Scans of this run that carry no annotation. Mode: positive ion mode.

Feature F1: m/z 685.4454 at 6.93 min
≤ 10 %: 83.9857,91.0578,422.9730,440.2063,441.2102,479.4830,495.2715,496.2470,602.5084,682.4057,682.4514,683.3959,683.4391
> 40 %: 685.4357

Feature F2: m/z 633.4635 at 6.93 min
> 40 %: 150.1352,287.9200,317.1744,318.9030,350.8908,355.0638,359.2237,388.2251,424.8211,462.5385,510.0569,523.3984,539.0173,631.4340

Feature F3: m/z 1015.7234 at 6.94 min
10–40 %: 107.9641,161.9778,286.0690,309.1758,352.3321,355.2830,464.7456,500.3362,654.8553,687.4422,687.4951,841.4946
> 40 %: 685.4342,686.4376

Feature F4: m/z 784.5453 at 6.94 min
10–40 %: 84.0642,107.0735,117.0891,123.0978,124.0876,125.1107,156.0351,243.1178,269.0640,686.4327,780.5686
> 40 %: 122.0980,439.1949,685.4384

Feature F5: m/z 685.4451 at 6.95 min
≤ 10 %: 205.1039,342.7403,383.1419,441.2231,460.5075,481.4548,496.2722,497.2725,498.2653,568.2790,681.7908,682.4492,683.4152
> 40 %: 685.4351

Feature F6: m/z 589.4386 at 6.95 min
≤ 10 %: 165.1570,240.9627,332.2253,367.8070,403.3577,468.3135,516.7852,568.8627,585.4587,586.8705
10–40 %: 133.1017,246.8435,496.1468
> 40 %: 589.4302

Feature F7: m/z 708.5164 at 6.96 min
10–40 %: 142.1029,307.1040,363.1612,384.1183,516.4007
> 40 %: 439.1934,481.7693,495.2645,496.2737,551.3204,552.3340,565.5542,607.3878,663.4493

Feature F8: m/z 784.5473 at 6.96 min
10–40 %: 124.0847,241.0739,266.1305,307.1180,342.7882,439.1790,440.1764,552.6597,608.4144,685.4378,686.4442,765.4069,781.0078
> 40 %: 122.0980

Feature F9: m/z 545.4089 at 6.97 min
≤ 10 %: 130.0448,214.0730,232.1289,261.1345,370.8323,444.4122,452.8008,493.2118,495.2693,503.3366,507.4440,507.9731,511.8427
> 40 %: 545.4027

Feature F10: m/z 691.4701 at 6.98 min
10–40 %: 129.9881,310.9947,313.1746,323.1821,355.1986,517.3101,522.8247,542.0386,551.3363,607.3979,645.4413,671.4813
> 40 %: 687.4292,688.4469

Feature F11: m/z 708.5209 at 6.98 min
10–40 %: 235.2138,327.0759,352.6750,383.1377,439.2076,496.2769,552.3325,553.4413,608.4116,663.4518,684.4158
> 40 %: 495.2643,551.3222,607.3954

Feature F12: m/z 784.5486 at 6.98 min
10–40 %: 107.0725,124.1065,366.1370,393.1225,438.3159,502.3235,617.3669,664.4753,686.4384
> 40 %: 122.0978,123.0894,124.0852,439.2164,685.4308

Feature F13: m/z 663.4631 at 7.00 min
≤ 10 %: 251.0466,307.1097,363.1705,497.2733
10–40 %: 384.1420,440.2054,496.2690,552.3228,607.3882
> 40 %: 327.0775,383.1418,439.2021,495.2666,551.3277

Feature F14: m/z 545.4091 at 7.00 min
> 40 %: 147.1167,207.1383,217.2294,247.2062,359.2046,365.8436,376.8468,393.3434,411.2663,413.9345,452.3646,464.3506,519.2537,543.1511

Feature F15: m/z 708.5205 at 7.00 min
10–40 %: 264.1470,338.9298,346.9016,460.7165,496.2686,551.3828,578.5491,608.3997,663.4566,688.4689
> 40 %: 439.2072,495.2642,551.3252,607.3854

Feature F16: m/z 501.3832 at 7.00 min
≤ 10 %: 139.0916,143.0130,213.0172,254.2781,286.2842,308.1930,313.1921,334.8275,358.7671,379.1569,431.1120
10–40 %: 155.0669,474.5576
> 40 %: 501.3760

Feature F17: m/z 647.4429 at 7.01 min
> 40 %: 123.0864,184.8944,236.0570,271.2654,275.8211,305.9922,376.9550,388.2287,468.3864,545.7889,644.1120,644.4454,645.3906,645.4360

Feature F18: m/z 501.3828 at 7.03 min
> 40 %: 114.8557,143.0177,151.1489,212.2307,300.8751,304.7888,325.8495,341.0951,381.9601,394.7538,420.9244,433.1889,442.3920,486.3360

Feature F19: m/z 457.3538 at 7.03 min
≤ 10 %: 137.0943,167.0602,216.1074,313.2907,343.7393,347.7812,369.8670,415.2150,439.2454
10–40 %: 184.9002,198.0847,225.0605,237.0304
> 40 %: 457.3476

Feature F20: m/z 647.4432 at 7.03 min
> 40 %: 66.8991,184.8900,207.0466,228.1344,229.0762,263.3325,264.8623,347.7695,522.6606,544.2788,549.7437,557.6771,600.4383,645.4108

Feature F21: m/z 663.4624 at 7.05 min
≤ 10 %: 251.0467,307.1086,328.0797,607.3882,608.3925
10–40 %: 384.1426,440.2043,552.3298
> 40 %: 327.0786,383.1405,439.2026,495.2642,496.2688,551.3263

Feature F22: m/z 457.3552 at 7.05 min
> 40 %: 111.1134,121.1005,122.0881,159.9499,180.9561,188.0769,189.0498,189.1593,288.2303,295.1988,306.0338,330.3664,331.0939,412.3201

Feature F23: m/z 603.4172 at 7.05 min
> 40 %: 145.9578,147.1142,155.0594,167.0832,194.1990,316.8798,321.2097,352.9176,363.8741,516.8478,528.1713,537.3497,565.1275,569.3652

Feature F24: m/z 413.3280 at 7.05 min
10–40 %: 106.0738,149.1393,232.1862,244.0276,280.1713,281.8294,287.0388,300.0918,305.0497,310.1525,310.3383,398.0782,402.1070
> 40 %: 413.3236

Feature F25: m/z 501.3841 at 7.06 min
10–40 %: 129.0683,141.0182,223.8974,247.0495,247.8761,265.9678,278.7805,362.2397,480.0315
> 40 %: 109.1022,143.8781,145.1054,352.1851,501.3868

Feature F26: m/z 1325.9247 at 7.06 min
10–40 %: 439.2061,471.8902,496.2803,552.3437,608.3976,660.3101,664.4542,665.4667,666.4438,685.3940
> 40 %: 495.2612,551.3218,607.3880,663.4507

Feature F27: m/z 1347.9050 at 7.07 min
10–40 %: 687.4388
> 40 %: 685.4346,686.4382

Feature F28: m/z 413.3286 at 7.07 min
10–40 %: 128.0663,147.1176,209.8221,210.1941,252.1685,255.1449,287.0330,311.0644,329.0725,337.2314,338.1824,353.1680,375.2678
> 40 %: 413.3281

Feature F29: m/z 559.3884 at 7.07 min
≤ 10 %: 139.1454,150.0325,263.9009,291.1434,349.1809,363.3427,447.1429,472.3181,478.9505,492.2303,506.3767,520.9188,557.4368
> 40 %: 559.3807

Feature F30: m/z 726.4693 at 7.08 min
10–40 %: 687.4396
> 40 %: 685.4338,686.4374

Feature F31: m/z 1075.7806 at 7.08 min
10–40 %: 134.9979,202.8750,219.9924,276.0456,305.9153,391.4151,392.3370,411.1851,414.1122,414.3208,685.4363,687.4384
> 40 %: 413.3252,686.4334

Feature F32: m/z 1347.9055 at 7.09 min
10–40 %: 687.4405
> 40 %: 685.4341,686.4381

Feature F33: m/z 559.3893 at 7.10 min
> 40 %: 183.1069,227.0471,237.9901,265.2379,271.6979,310.3101,359.1550,378.7341,402.9692,411.2899,471.2762,494.5998,507.4296,514.3755

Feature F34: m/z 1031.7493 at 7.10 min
10–40 %: 143.9139,214.0930,226.9482,308.3009,324.2451,365.1336,368.9752,370.3451,375.2678,421.2261,496.2744
> 40 %: 369.2944,370.2932,685.4282

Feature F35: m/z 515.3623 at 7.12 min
> 40 %: 142.0742,143.0200,165.1209,201.8756,230.9112,233.1212,235.2837,264.2858,290.1188,338.2483,406.2120,448.7563,452.8129,482.8831

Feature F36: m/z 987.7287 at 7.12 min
10–40 %: 129.9856,158.9697,265.9093,326.2815,327.2698,327.2966,329.1628,329.1953,549.6871,663.4641,687.4422
> 40 %: 325.2719,685.4307,686.4346

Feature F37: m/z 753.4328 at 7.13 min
10–40 %: 95.0710,185.0755,407.0589,423.2917,495.3572,611.9777,685.5296,709.3763,710.5320,711.3583,750.4746
> 40 %: 685.4345,686.4423,687.4379

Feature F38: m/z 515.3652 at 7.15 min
> 40 %: 95.0838,168.0905,184.8915,235.8947,291.3201,292.1155,333.0959,337.1876,355.2694,403.2331,408.8839,467.8563,497.3214,513.2793

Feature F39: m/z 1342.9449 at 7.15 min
≤ 10 %: 495.2654,607.3904
10–40 %: 663.4486,686.4354
> 40 %: 685.4341

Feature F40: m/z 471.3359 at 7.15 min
> 40 %: 95.0916,122.1056,184.8877,186.0950,190.9097,217.1676,271.2389,272.1968,299.1615,323.2031,425.3045,449.0894,451.4248,459.4396

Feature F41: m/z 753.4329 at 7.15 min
10–40 %: 64.9293,157.1057,233.0695,234.1372,242.8537,426.2614,495.2509,686.5356,688.4181,749.9949,751.4860
> 40 %: 685.4338,686.4429,709.3721

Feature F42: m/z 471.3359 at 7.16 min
> 40 %: 130.9336,185.1189,190.8685,278.9700,307.1246,314.1295,353.0447,375.1986,384.2544,425.3211,429.1882,429.2995,445.2933,469.3699

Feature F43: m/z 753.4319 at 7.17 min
10–40 %: 60.9866,93.0570,297.1066,315.0579,333.0815,439.2243,455.4427,669.3832,709.3426,709.3785,711.3830
> 40 %: 685.4382,686.4394,710.3890

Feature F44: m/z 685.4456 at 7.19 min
> 40 %: 121.0743,405.7553,440.2046,454.3606,496.2749,497.2745,507.3631,540.1542,543.3599,552.3367,633.2227,669.4558,682.5581,683.4102

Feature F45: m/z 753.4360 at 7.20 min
10–40 %: 465.3333,535.5109,663.4421,686.4313,687.4807,691.8450,710.3388,710.3870,711.3780,750.4937,751.5294
> 40 %: 685.4204,687.4348,709.3758

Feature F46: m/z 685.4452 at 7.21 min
> 40 %: 315.1428,342.1434,382.9877,384.1298,419.0563,441.2092,491.4010,496.2740,497.2692,601.6532,609.3845,670.2953,679.6817,683.4431

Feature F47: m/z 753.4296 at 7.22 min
10–40 %: 48.0578,138.9602,187.1365,413.0481,686.4461,695.3742,710.4318,712.3585
> 40 %: 685.4313,687.4494,709.3948,711.3863,749.5009,750.5148

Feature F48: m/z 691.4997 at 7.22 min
10–40 %: 147.0395,160.1162,227.1944,309.2701,327.0649,504.3012,518.2835,534.7465,607.9967,635.3779,687.4360,689.5590
> 40 %: 383.1412,688.4435

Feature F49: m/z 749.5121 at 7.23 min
10–40 %: 129.9903,196.1092,551.3329,574.9976,593.3536,633.1424,663.4135,686.4398,709.0161,710.3576,711.3773
> 40 %: 685.4319,709.3743,710.4059

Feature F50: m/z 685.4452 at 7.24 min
> 40 %: 383.1359,384.1491,385.1448,440.1970,440.2640,443.8124,495.2581,496.2572,497.2626,552.3377,553.3401,614.0927,622.6002,683.6507

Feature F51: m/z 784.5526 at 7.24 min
10–40 %: 93.0571,120.0538,122.0531,124.1020,184.9026,257.1936,402.4547,439.2074,439.2175,685.4302,781.9368
> 40 %: 122.0961,123.0925,686.4291

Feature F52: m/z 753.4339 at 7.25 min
10–40 %: 158.9689,310.2090,380.0296,446.7144,447.1268,458.7366,607.4034,709.3767,712.3651,749.5578,750.4885
> 40 %: 685.4383,686.4329,711.3680

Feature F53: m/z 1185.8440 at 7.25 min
10–40 %: 165.1595,226.1577,311.1316,439.2206,441.2919,607.3812,633.4633,646.9491,752.7838,853.8600
> 40 %: 523.3795,524.3844,685.4342,686.4323

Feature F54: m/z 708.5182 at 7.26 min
10–40 %: 441.2169,496.2666,663.4257,688.4581,706.4836
> 40 %: 439.2044,440.2072,495.2610,551.3273,552.3204,607.3859,608.3917,664.4609,705.4731

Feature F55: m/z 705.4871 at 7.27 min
10–40 %: 151.0290,225.0098,363.1761,439.2047
> 40 %: 383.1436,440.2088,495.2669,496.2732,551.3263,552.3371,607.3817,608.3821,663.4473,705.4769

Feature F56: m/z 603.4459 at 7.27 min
10–40 %: 101.0613,109.1002,169.1115,205.1038,226.9455,307.9310,315.2418,343.3963,354.3363,382.1430,435.9355,495.0698,518.3651
> 40 %: 603.4539

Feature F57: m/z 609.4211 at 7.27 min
10–40 %: 146.0998,149.1345,184.8835,219.1698,227.9480,260.9929,272.1446,283.2594,291.8914,311.0051,347.8994,357.0727
> 40 %: 281.0984,609.4217

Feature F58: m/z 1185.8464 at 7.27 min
10–40 %: 422.8376,505.2896,517.3461,519.3398,524.3783,525.3817,546.6215,546.6541,675.3133,686.4308,833.6029,1064.7891
> 40 %: 523.3776,685.4333

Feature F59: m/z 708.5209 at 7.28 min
10–40 %: 307.1111,384.1393,474.9129,496.2693,552.3337,608.3880,663.4545,664.4476,705.4698,706.4706
> 40 %: 439.2046,440.1963,495.2639,551.3309

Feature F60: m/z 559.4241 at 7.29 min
> 40 %: 108.0839,109.0981,123.0466,123.1239,154.0919,263.1612,301.2272,345.2756,369.3311,423.3983,465.1870,502.0153,517.3141,520.3697

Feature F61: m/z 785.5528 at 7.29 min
≤ 10 %: 175.0930,780.6399
10–40 %: 97.0169,106.0636,107.0724,174.0700,384.1374,386.7789,439.2119,495.2510,607.3949,608.3871,685.4363
> 40 %: 122.0974

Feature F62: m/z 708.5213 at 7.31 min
10–40 %: 327.0614,383.1407,430.1662,439.2007,496.2653,497.2771,608.3933,609.3963,663.4468,664.4595
> 40 %: 495.2661,551.3287,607.3870,705.4772

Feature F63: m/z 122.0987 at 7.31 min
≤ 10 %: 80.0868
10–40 %: 92.0519,107.9661
> 40 %: 106.0646,107.0766

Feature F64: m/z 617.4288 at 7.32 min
10–40 %: 142.9797,246.8621,359.2234,388.2876,399.7322,459.2439,559.8837,575.6231,581.7370,582.3324,611.8652,615.1478,615.4039
> 40 %: 617.4286

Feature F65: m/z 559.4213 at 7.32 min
> 40 %: 184.1131,213.1363,222.8297,247.1061,299.1515,301.2099,344.7993,382.1508,473.3455,474.2498,483.2817,487.0079,505.7819,520.3473

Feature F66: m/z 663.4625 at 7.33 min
≤ 10 %: 661.4462,663.4567
10–40 %: 251.0469,307.1081,327.0780,384.1447,440.2069,496.2688,551.3278,552.3309,607.3921
> 40 %: 383.1396,439.2008,495.2660

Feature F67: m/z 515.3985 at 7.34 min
> 40 %: 130.9951,141.8893,155.0693,177.1611,186.0897,252.9911,287.1232,292.1769,370.1999,385.8049,429.3367,431.7567,444.3741,513.4120

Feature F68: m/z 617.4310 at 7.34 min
> 40 %: 109.1023,129.1249,147.1191,209.1021,251.0511,304.8477,308.1335,384.3169,385.2070,593.6685,595.1679,596.4019,600.0138,615.5687

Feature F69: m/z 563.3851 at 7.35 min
> 40 %: 82.0219,91.9697,142.0956,184.8997,229.1906,245.0952,279.0498,352.6747,477.3319,520.3651,542.4043,560.3544,561.4043,561.5140

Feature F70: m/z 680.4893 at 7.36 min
10–40 %: 307.1045,327.0825,383.1407,384.1457,440.2085,552.3264,608.3946,609.3969,663.4426
> 40 %: 439.2024,495.2654,496.2676,551.3246,607.3842

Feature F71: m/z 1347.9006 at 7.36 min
≤ 10 %: 688.4458
10–40 %: 687.4418
> 40 %: 685.4334,686.4346

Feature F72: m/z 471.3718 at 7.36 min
> 40 %: 121.0983,123.1128,145.0695,157.1009,172.0409,189.1676,238.9062,266.1660,284.1631,351.9313,362.9750,372.1286,380.3164,394.3070

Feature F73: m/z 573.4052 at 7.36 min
> 40 %: 128.0641,165.0673,166.0789,175.1325,231.2108,240.9532,251.1300,286.1494,342.1581,344.2080,509.4496,515.3876,527.3898,545.3517

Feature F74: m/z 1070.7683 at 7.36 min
≤ 10 %: 191.9397,194.1269,206.1283,231.9923,404.2731,412.3066,545.5098,573.6953,688.4409
10–40 %: 221.1767,250.1785,687.4429
> 40 %: 685.4342,686.4385

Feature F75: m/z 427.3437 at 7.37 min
10–40 %: 111.0778,121.0698,193.2018,225.1679,244.1178,287.1603,340.2390,365.1928,384.2311,387.1822,399.0638,413.2220,425.3499
> 40 %: 427.3376

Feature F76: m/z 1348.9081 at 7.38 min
≤ 10 %: 685.3444,686.5120,688.4344,700.6570
10–40 %: 687.4420
> 40 %: 685.4327,686.4310

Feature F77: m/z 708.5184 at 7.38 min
10–40 %: 158.9698,175.9500,196.0980,327.0806,384.1705,510.1462,663.4388
> 40 %: 383.1277,439.1963,440.2113,495.2657,496.2595,551.3259,607.3896

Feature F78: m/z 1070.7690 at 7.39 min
10–40 %: 164.9242,209.1626,250.1740,300.7819,315.2559,359.3063,408.3387,413.3232,550.7286,609.4207,686.4359
> 40 %: 206.1527,685.4316,686.4501

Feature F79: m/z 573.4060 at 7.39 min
10–40 %: 109.1002,212.7616,219.1786,223.1477,224.1328,240.8822,299.0826,306.8876,359.9366,371.8293,400.2256,473.3183
> 40 %: 533.3804,573.3990

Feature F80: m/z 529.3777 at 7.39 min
≤ 10 %: 139.0775,156.9462,171.1363,204.1330,238.9062,273.0383,288.1731,291.9831,342.2465,429.2378,470.3871,482.4069
10–40 %: 240.9162
> 40 %: 529.3703

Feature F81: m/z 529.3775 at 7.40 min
10–40 %: 109.1002,111.1176,121.1115,132.0795,158.9623,177.1109,329.1884,332.2105,405.1141,433.1931,461.3575,527.3208,527.4184
> 40 %: 529.3731

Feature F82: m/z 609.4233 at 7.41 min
10–40 %: 129.8996,161.0898,207.7919,208.1047,281.3153,284.1901,313.1674,355.0635,361.2065,366.7540,396.1787,397.1260,441.2374
> 40 %: 609.4168

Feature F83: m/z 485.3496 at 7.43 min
> 40 %: 95.0820,100.0793,101.0432,136.0824,151.1195,172.9951,210.0155,221.2253,247.2311,272.1741,298.7488,335.2719,349.1515,483.3461

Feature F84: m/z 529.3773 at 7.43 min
> 40 %: 167.1450,184.8862,185.8916,187.1228,191.8983,227.1674,232.0863,331.1991,335.2136,404.9297,455.8422,482.3981,526.4668,527.8376

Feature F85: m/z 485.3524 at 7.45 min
> 40 %: 97.0403,137.1290,144.0714,199.1446,241.1970,265.8540,270.1744,272.1146,315.1565,422.7223,429.1942,439.3416,483.3771,483.4164

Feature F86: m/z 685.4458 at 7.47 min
> 40 %: 115.0732,187.0355,230.8808,384.1503,459.2432,482.8304,483.9769,497.2697,517.6125,535.3167,608.3828,669.1984,677.6315,681.4240

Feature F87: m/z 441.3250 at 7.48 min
> 40 %: 107.0332,141.0063,184.8907,190.1267,196.1368,207.8806,218.1600,233.2214,242.8071,314.1328,352.6874,353.1761,353.6742,354.1672

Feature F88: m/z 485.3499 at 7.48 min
10–40 %: 97.0737,121.1026,179.1720,184.1155,246.8680,265.1795,313.0860,372.2012,378.3004,390.3133,456.8706,482.4194,483.3494
> 40 %: 485.3451

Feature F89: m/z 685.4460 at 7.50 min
> 40 %: 143.0915,157.1009,216.9567,306.1280,406.7742,416.2458,431.2649,473.9724,492.3280,496.2515,496.2635,624.6824,674.6686,683.2185

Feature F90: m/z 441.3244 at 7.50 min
10–40 %: 137.1303,183.9646,184.8971,189.1512,217.2764,218.0339,299.2238,323.2142,341.2280,351.1254,353.6697,438.2324
> 40 %: 352.6810,441.3207

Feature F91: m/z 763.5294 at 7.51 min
> 40 %: 116.0812,151.1073,263.1936,300.7819,329.2570,340.1620,398.2095,414.8177,424.2015,590.4435,624.6475,677.5080,708.9579,717.5048

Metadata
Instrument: maXis
Extract: methanol
Run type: standard
Dose: 10 µM
Dataset: NIH Pharmacologically Active Library
